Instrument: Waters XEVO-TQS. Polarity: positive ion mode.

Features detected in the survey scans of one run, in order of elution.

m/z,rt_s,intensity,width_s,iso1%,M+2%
146.617,356,2.2e7,96,-,-
147.258,356,1.8e7,98,-,-
329.497,356,1.2e7,16,-,-
74.123,356,8.9e6,69,-,-
177.675,356,7.1e6,102,-,-
221.860,356,6.2e6,86,-,-
68.616,356,5.9e6,63,-,-
329.689,356,5.8e6,27,-,-
253.108,356,5.7e6,27,-,-
150.075,356,5.2e6,33,-,-
251.955,356,5.1e6,27,-,-
195.157,356,4.7e6,24,-,-
217.377,356,4.4e6,22,-,-
280.450,356,4.3e6,31,-,-
252.916,356,4.2e6,16,-,-
129.135,356,4.0e6,27,-,-
297.162,356,3.9e6,12,-,-
145.593,356,3.9e6,27,-,-
337.180,356,3.7e6,18,-,-
68.551,356,3.5e6,14,-,-
238.829,356,3.4e6,18,-,-
297.098,356,3.2e6,12,-,-
144.760,358,5.8e7,94,-,-
145.080,358,5.7e7,96,-,-
144.632,358,5.1e7,98,-,-
145.272,358,4.0e7,75,-,-
144.504,358,3.9e7,98,-,-
100.060,358,1.5e7,90,-,-
99.804,358,1.3e7,92,-,-
194.197,358,8.6e6,67,-,-
194.261,358,8.5e6,20,-,-
194.005,358,8.0e6,20,-,-
321.045,358,7.7e6,18,-,-
193.876,358,7.7e6,63,-,-
194.325,358,7.7e6,24,-,-
73.611,358,7.6e6,82,-,-
193.684,358,7.4e6,10,-,-
194.389,358,6.9e6,24,-,-
194.133,358,6.5e6,27,-,-
193.748,358,5.9e6,67,-,-
193.812,358,5.7e6,39,-,-
100.445,358,5.0e6,35,-,-
239.085,358,4.8e6,18,-,-
222.116,358,4.6e6,31,-,-
69.192,358,4.4e6,37,-,-
145.785,358,4.2e6,39,-,-
297.034,358,3.9e6,8,-,-
214.048,360,2.9e7,6,-,-
214.240,360,2.8e7,10,-,-
214.112,360,2.8e7,10,-,-
213.919,360,2.3e7,6,-,-
213.983,360,2.2e7,6,-,-
100.124,360,1.4e7,80,-,-
100.188,360,1.4e7,112,-,-
99.996,360,1.4e7,71,-,-
99.676,360,1.2e7,43,-,-
178.316,360,9.4e6,120,-,-
361.703,360,7.3e6,35,-,-
280.065,360,6.1e6,33,-,-
299.211,360,5.7e6,12,-,-
299.339,360,5.4e6,14,-,-
298.954,360,5.3e6,8,-,-
362.919,360,5.0e6,27,-,-
299.019,360,4.9e6,10,-,-
251.699,360,4.8e6,33,-,-
298.762,360,4.6e6,14,-,-
299.147,360,4.4e6,16,-,-
55.679,360,4.1e6,47,-,-
253.172,360,3.8e6,22,-,-
195.093,360,3.0e6,22,-,-
359.398,362,1.6e7,27,-,-
343.391,362,1.2e7,14,-,-
359.590,362,9.6e6,31,-,-
100.380,362,9.4e6,86,-,-
359.782,362,9.2e6,33,-,-
344.031,362,8.8e6,14,-,-
252.147,362,5.8e6,31,-,-
253.428,362,3.6e6,29,-,-
252.276,362,3.4e6,20,-,-
254.261,362,2.8e6,12,-,-
343.007,364,2.5e7,14,-,-
342.879,364,2.4e7,14,-,-
343.135,364,2.4e7,14,-,-
343.071,364,2.4e7,14,-,-
343.199,364,2.3e7,14,-,-
342.751,364,2.2e7,14,-,-
343.327,364,1.5e7,16,-,-
359.910,364,1.2e7,22,-,-
359.462,364,1.1e7,29,-,-
359.846,364,1.0e7,31,-,-
360.038,364,9.2e6,35,-,-
359.974,364,8.9e6,35,-,-
359.654,364,7.7e6,33,-,-
360.230,364,7.0e6,37,-,-
279.937,364,5.9e6,75,-,-
344.287,364,4.6e6,12,-,-
360.550,366,1.9e7,31,-,-
360.486,366,1.6e7,31,-,-
360.422,366,1.2e7,33,-,-
359.526,366,1.1e7,16,-,-
